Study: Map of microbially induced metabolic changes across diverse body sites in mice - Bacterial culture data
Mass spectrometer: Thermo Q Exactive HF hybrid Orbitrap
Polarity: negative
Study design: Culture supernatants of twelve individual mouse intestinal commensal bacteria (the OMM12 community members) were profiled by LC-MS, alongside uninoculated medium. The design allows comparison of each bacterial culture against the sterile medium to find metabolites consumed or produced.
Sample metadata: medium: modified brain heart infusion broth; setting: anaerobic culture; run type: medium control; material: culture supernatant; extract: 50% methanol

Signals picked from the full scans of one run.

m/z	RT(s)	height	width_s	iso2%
564.164	285	1.6e4	10	-
180.052	285	1.5e4	2	-
201.967	285	1.3e4	10	-
214.071	285	1.2e4	11	-
121.971	285	1.1e4	10	-
373.009	285	1.1e4	4	-
216.035	286	8.5e4	2	-
135.044	286	5.8e4	5	-
235.032	286	5.4e4	18	-
61.979	286	3.4e4	7	-
312.996	286	3.3e4	10	-
334.998	286	2.9e4	10	-
305.113	286	2.9e4	5	-
165.990	286	1.8e4	14	-
551.212	286	1.7e4	2	-
314.991	286	1.6e4	8	-
273.964	287	9.8e4	17	-
372.158	287	9.0e4	4	-
318.736	287	8.6e4	21	-
306.967	287	8.1e4	13	-
374.170	287	8.1e4	4	-
422.170	287	5.9e4	4	-
651.327	287	5.3e4	5	-
260.112	287	4.6e4	11	-
128.044	287	3.9e4	7	-
423.223	287	3.9e4	5	-
344.108	287	3.6e4	14	-
276.076	287	3.4e4	13	-
187.990	287	3.4e4	13	-
295.946	287	2.8e4	18	-
393.186	287	2.6e4	6	-
245.113	287	2.6e4	5	-
411.223	287	2.6e4	14	-
312.975	287	2.3e4	9	-
88.988	287	2.1e4	6	-
362.874	287	2.1e4	117	-
359.144	287	2.1e4	4	-
455.249	287	2.0e4	5	-
231.944	287	1.4e4	2	-
233.971	287	1.4e4	4	-
